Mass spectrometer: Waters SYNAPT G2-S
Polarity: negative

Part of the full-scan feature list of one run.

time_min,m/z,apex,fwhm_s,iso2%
12.16,476.277,7.1e3,10,-
12.16,730.572,7.1e3,9,13
12.16,716.520,7.0e3,9,17
12.16,723.511,5.4e3,9,-
12.16,526.291,5.3e3,9,-
12.16,485.271,4.6e3,6,-
12.16,728.555,4.5e3,9,-
12.16,778.570,3.9e3,11,-
12.16,790.535,3.7e3,10,-
12.16,780.586,3.4e3,9,-
12.16,756.588,3.4e3,10,16
12.16,773.530,3.3e3,11,-
12.16,303.232,3.2e3,10,-
12.16,764.521,3.0e3,11,-
12.16,762.505,2.6e3,8,-
12.16,836.535,2.5e3,9,-
12.16,770.565,2.1e3,10,-
12.16,754.568,1.7e3,7,-
12.16,806.596,1.5e3,10,16
12.16,736.525,1.5e3,11,27
12.16,771.516,1.5e3,9,-
12.16,830.497,1.4e3,17,-
12.18,528.307,5.2e3,10,11
12.18,792.549,4.5e3,9,-
12.18,698.510,3.7e3,9,-
12.18,600.201,2.2e3,14,15
12.18,819.514,2.0e3,9,-
12.18,817.499,1.9e3,11,-
12.18,714.504,1.6e3,9,-
12.21,830.508,1.6e3,6,28
12.34,732.561,3.6e3,8,11
12.45,397.331,1.7e3,6,-
12.54,582.508,1.4e4,11,8
12.54,572.479,5.0e3,10,37
12.54,536.503,4.2e3,11,9
12.56,731.576,1.4e3,13,-
12.73,283.263,3.2e3,4,-
12.86,661.437,2.5e3,59,-
12.89,610.541,2.5e3,13,-
12.99,653.510,9.2e3,11,11
12.99,714.505,2.0e3,37,-
13.02,790.536,3.7e3,53,-
13.02,730.572,2.7e3,54,-
13.02,752.559,2.2e3,9,-
13.02,552.498,1.7e3,8,-
13.04,383.353,1.8e4,8,4
13.04,740.521,1.9e3,39,-
13.04,756.588,1.8e3,54,-
13.04,483.278,1.7e3,8,-
13.06,752.551,2.2e3,53,-
13.09,746.511,7.7e3,29,-
13.13,502.288,3.3e3,23,-
13.13,772.525,2.4e3,29,-
13.21,764.521,2.1e3,38,-
13.29,714.551,3.0e3,8,16
13.31,760.556,2.0e3,8,14
13.31,411.384,1.5e3,9,-
13.33,135.971,4.2e3,4,-
13.36,141.924,5.5e4,5,-
13.36,142.924,6.7e3,5,-
13.36,168.989,5.8e3,5,-
13.36,722.511,4.1e3,23,-
13.36,97.934,2.2e3,5,-
13.36,139.930,2.1e3,4,-
13.36,143.923,1.5e3,4,-
13.39,265.148,2.5e5,4,-
13.39,421.226,1.2e5,4,-
13.39,279.163,4.5e4,4,-
13.39,834.525,2.7e4,10,22
13.39,810.527,2.6e4,6,12
13.39,747.515,1.3e4,8,23
13.39,777.548,5.4e3,7,-
13.39,773.531,3.6e3,5,-
13.39,800.450,3.0e3,4,-
13.39,864.446,2.1e3,6,-
13.39,738.506,1.8e3,12,-
13.39,816.446,1.5e3,7,-
13.39,822.566,1.4e3,6,-
13.41,293.179,1.5e5,5,-
13.41,985.472,1.4e5,3,21
13.41,116.929,7.5e4,4,-
13.41,307.195,2.7e4,5,-
13.41,910.452,1.8e4,5,-
13.41,321.211,1.8e4,3,-
13.41,847.441,1.7e4,5,35
13.41,337.205,1.6e4,5,-
13.41,935.453,1.1e4,5,-
13.41,311.168,1.0e4,5,-
13.41,983.466,9.1e3,3,-
13.41,99.926,7.8e3,6,-
13.41,381.232,7.7e3,4,-
13.41,465.304,7.0e3,5,-
13.41,117.929,6.8e3,6,-
13.41,850.467,6.7e3,5,32
13.41,846.436,6.6e3,5,-
13.41,351.221,6.5e3,5,-
13.41,822.436,5.8e3,5,43
13.41,866.463,5.8e3,5,22
13.41,297.154,5.6e3,5,-
13.41,865.501,5.2e3,8,-
13.41,844.476,4.4e3,5,-
13.41,873.457,4.4e3,5,-
13.41,325.184,4.1e3,5,-
13.41,874.464,4.1e3,5,-
13.41,872.451,3.9e3,5,-
13.41,723.496,3.5e3,5,-
13.41,842.461,3.3e3,5,-
13.41,874.485,2.9e3,8,-
13.41,890.462,2.8e3,5,-
13.41,840.444,2.5e3,5,-
13.41,794.508,2.4e3,7,34
13.41,826.465,2.2e3,4,-
13.41,838.430,2.1e3,5,-
13.41,100.934,2.0e3,46,-
13.41,830.497,2.0e3,6,-
13.41,891.465,2.0e3,4,-
13.41,865.448,1.9e3,5,-
13.41,765.522,1.7e3,9,-
13.41,814.432,1.6e3,5,-
13.41,880.511,1.5e3,6,-
13.41,904.514,1.5e3,5,-
13.41,817.500,1.4e3,7,-
13.42,600.202,4.5e4,6,14
13.42,134.895,3.2e4,4,-
13.42,216.854,2.8e4,3,-
13.42,578.218,1.8e4,6,10
13.42,624.203,1.2e4,6,-
13.42,136.892,1.1e4,3,-
13.42,275.169,6.8e3,4,-
13.42,876.501,6.7e3,4,32
13.42,576.203,6.0e3,6,-
13.42,598.187,5.3e3,4,-
13.42,626.215,4.5e3,6,-
13.42,628.233,3.6e3,6,-
13.42,949.524,3.2e3,5,-
13.42,256.846,3.2e3,4,-
13.42,135.895,2.9e3,7,-
13.42,794.547,2.9e3,3,-
13.42,114.934,2.2e3,5,-
13.42,931.516,2.1e3,6,-
13.42,903.525,1.6e3,4,-
13.42,900.509,1.5e3,4,-
13.44,885.547,3.4e5,7,14
13.44,833.516,1.5e4,7,-
13.44,859.531,1.4e4,6,-
13.44,857.515,1.1e4,6,-
13.44,861.546,1.1e4,7,9
13.44,883.531,9.7e3,8,-
13.44,855.501,3.6e3,6,-
13.44,911.559,3.2e3,7,-
13.44,640.195,3.0e3,6,-
13.44,881.514,2.6e3,8,-
13.44,564.329,2.5e3,7,-
13.44,901.542,2.2e3,6,-
13.44,951.543,2.2e3,5,-
13.44,194.906,2.0e3,10,-
13.44,852.573,1.8e3,8,-
13.44,343.994,1.8e3,3,-
13.44,618.211,1.5e3,4,-
13.44,967.539,1.4e3,4,-
13.46,500.277,1.2e5,6,8
13.46,478.293,4.7e4,7,5
13.46,524.277,3.2e4,7,-
13.46,804.573,1.6e4,9,15
13.46,476.278,1.4e4,7,-
13.46,498.262,1.1e4,7,-
13.46,526.292,1.1e4,7,-
13.46,528.309,9.1e3,7,12
13.46,802.558,8.1e3,8,-
13.46,303.233,6.0e3,7,-
13.46,830.589,5.6e3,9,-
13.46,281.248,4.1e3,7,-
13.46,909.546,3.9e3,9,-
13.46,828.572,3.7e3,8,-
13.46,778.559,3.4e3,12,-
13.46,854.588,3.3e3,9,34
13.46,588.330,2.8e3,8,25
13.46,566.344,2.4e3,8,-
13.46,850.558,2.4e3,8,-
13.46,450.262,2.2e3,8,-
13.46,1025.463,2.0e3,5,-
13.46,279.233,1.9e3,6,-
13.46,715.571,1.9e3,12,-
13.46,770.566,1.8e3,11,-
13.46,504.308,1.7e3,8,-
13.46,506.324,1.6e3,8,-
13.46,558.236,1.6e3,6,-
13.46,794.568,1.5e3,10,-
13.46,327.233,1.5e3,7,-
13.47,953.534,6.4e3,9,20
13.47,546.280,4.6e3,10,-
13.47,826.557,4.5e3,9,-
13.47,830.670,3.9e3,5,-
13.47,832.601,2.5e3,7,-
13.47,714.550,2.5e3,8,-
13.47,890.689,2.2e3,5,-
13.47,862.661,2.0e3,5,-
13.47,832.507,1.9e3,9,-
13.47,544.265,1.7e3,9,-
13.47,808.507,1.5e3,11,-
